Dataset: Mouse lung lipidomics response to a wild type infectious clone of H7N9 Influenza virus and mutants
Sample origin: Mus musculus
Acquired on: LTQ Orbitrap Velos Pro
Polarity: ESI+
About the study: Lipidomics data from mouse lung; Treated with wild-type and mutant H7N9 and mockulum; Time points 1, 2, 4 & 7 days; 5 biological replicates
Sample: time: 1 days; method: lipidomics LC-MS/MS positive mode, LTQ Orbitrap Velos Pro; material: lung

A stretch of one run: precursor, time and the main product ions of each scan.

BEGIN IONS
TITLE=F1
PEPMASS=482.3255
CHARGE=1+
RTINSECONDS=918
465.3449 22
464.3348 100
437.4463 7
419.3529 3
359.3044 1
184.0091 28
104.0551 10
END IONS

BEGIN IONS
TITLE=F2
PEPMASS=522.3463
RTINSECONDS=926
505.4894 3
504.3150 100
503.3299 33
502.5142 5
477.3753 2
461.1595 2
459.3300 1
185.9529 5
184.9347 9
183.9826 23
END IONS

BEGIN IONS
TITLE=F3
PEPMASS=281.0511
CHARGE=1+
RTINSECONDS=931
264.1901 7
263.2174 85
262.2865 3
253.1774 1
252.2633 1
251.2337 2
245.2501 16
240.0889 2
239.2751 7
238.1706 2
235.9546 2
223.1732 2
222.2242 2
221.1973 100
207.1914 5
205.8821 1
205.1323 1
197.1827 2
191.2424 2
179.2281 3
175.1699 3
169.1761 3
155.1529 3
153.0729 5
149.1647 1
139.1725 1
137.1515 2
123.0824 2
119.1137 1
111.1460 2
105.0545 3
END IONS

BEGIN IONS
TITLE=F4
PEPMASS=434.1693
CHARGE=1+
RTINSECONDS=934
417.1935 2
416.2063 23
415.2166 4
402.4153 3
399.2668 3
391.0692 3
389.9552 2
389.0279 100
378.1458 2
377.1812 3
376.1327 3
374.1540 4
371.1812 33
353.1495 4
345.1027 2
324.9307 11
323.7635 3
322.7763 26
320.9817 10
313.2898 3
311.1871 2
297.0935 21
290.2230 2
289.1261 2
288.2353 2
274.9778 4
259.1606 2
210.9946 4
199.1381 2
183.1138 2
141.1205 2
123.0303 2
115.1059 2
113.1036 2
111.1124 2
99.0257 3
END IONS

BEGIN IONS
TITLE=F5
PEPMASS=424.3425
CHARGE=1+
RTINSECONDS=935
415.4790 6
407.3418 100
406.3163 78
379.2102 47
378.3952 14
367.0023 11
366.2693 7
365.2658 25
364.2770 17
361.2809 42
350.2898 12
309.2353 15
297.2629 7
295.2254 15
283.2467 15
269.2131 11
267.2877 10
263.3027 44
255.1928 22
245.2170 43
241.1947 12
239.1286 11
230.2689 40
227.1530 11
203.1939 7
189.0956 12
179.1252 12
175.1881 11
167.1064 8
165.1689 8
157.0010 12
147.1452 7
144.1251 6
123.0316 10
121.1635 7
111.1357 9
END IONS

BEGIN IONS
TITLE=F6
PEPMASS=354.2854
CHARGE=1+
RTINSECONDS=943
337.2298 32
336.2260 9
318.2437 2
309.2991 6
296.2098 1
294.3052 2
266.9836 4
175.7881 1
175.0401 62
103.0376 100
END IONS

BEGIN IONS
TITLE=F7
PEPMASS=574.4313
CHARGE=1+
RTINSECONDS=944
574.4343 5
557.2847 2
556.3527 15
539.4837 2
530.2471 3
529.3816 100
528.3842 11
518.3846 1
516.3914 1
511.4344 3
506.3015 1
493.2767 2
487.1634 1
485.2840 2
469.2873 1
463.1915 1
449.4746 1
433.2978 2
403.2374 8
389.3119 18
335.3468 4
297.2201 1
291.1606 4
279.0988 2
221.1146 1
209.1653 1
177.0451 2
133.0233 2
END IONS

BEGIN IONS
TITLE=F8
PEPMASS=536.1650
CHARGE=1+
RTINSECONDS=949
503.1065 1
415.0365 41
399.0075 1
359.0287 14
355.0680 2
344.9761 25
341.0180 10
326.9656 7
324.9876 1
299.0618 100
283.0320 2
281.0511 84
239.0950 5
225.0429 4
223.0635 11
221.0842 14
184.0732 12
167.0554 10
149.0448 62
147.0654 6
104.1071 4
END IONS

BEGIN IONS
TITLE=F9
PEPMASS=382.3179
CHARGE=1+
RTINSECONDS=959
365.4293 9
364.4223 26
347.3085 4
346.1819 2
340.3558 5
338.8748 6
337.2712 41
335.4095 2
327.1736 2
326.2164 4
325.3297 1
322.1463 7
319.2557 3
311.1109 1
309.2766 3
305.8870 1
290.1627 1
288.1909 1
283.3298 2
280.0514 1
276.9269 3
240.2860 2
231.1932 2
228.0298 1
207.1223 1
206.2033 2
196.1350 2
175.1057 55
173.0695 1
171.1762 2
115.0771 2
103.0440 100
101.0683 2
100.1032 2
95.0662 1
END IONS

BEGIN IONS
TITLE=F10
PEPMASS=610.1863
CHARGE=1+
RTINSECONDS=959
511.4424 1
464.0696 1
439.5182 1
426.1000 1
425.3246 2
418.9954 12
415.0368 6
400.9846 24
359.0352 1
358.2094 1
355.0698 76
344.9763 14
326.9639 3
299.0619 36
285.0096 81
281.0511 32
268.9778 3
266.9988 15
239.0948 21
225.0423 6
222.0128 3
221.0843 48
207.0345 1
184.0732 100
167.0551 8
154.8671 1
149.0448 35
147.0655 4
124.9998 5
100.1118 2
END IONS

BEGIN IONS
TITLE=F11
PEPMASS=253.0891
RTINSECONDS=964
236.0630 8
235.1543 100
225.1948 3
217.2094 17
211.9094 2
210.9750 53
207.2560 15
197.1338 10
195.1021 27
193.1303 14
179.1113 5
177.0854 2
176.2027 1
174.9890 3
173.1356 3
171.1885 2
169.0786 4
159.0457 1
151.1018 6
141.0513 4
139.0735 2
137.1637 6
135.0977 2
123.1435 4
121.0487 1
111.1498 4
109.1473 1
100.0879 1
END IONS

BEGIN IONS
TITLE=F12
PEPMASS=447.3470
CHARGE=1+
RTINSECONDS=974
438.6697 3
432.2198 5
431.0830 73
430.3624 9
429.2927 23
418.9574 2
411.2294 2
402.3377 8
401.4581 4
391.3705 3
389.2089 7
387.8922 4
387.1829 7
386.0932 2
384.2882 7
383.4679 4
371.3027 4
366.2602 2
349.2755 2
343.1114 4
342.2709 3
307.1262 43
305.2863 2
289.1053 100
288.2561 10
287.0429 4
269.2347 3
243.2835 3
209.1904 3
184.0863 2
183.0168 6
167.0404 3
148.9731 11
141.0858 72
113.0394 2
99.1115 16
END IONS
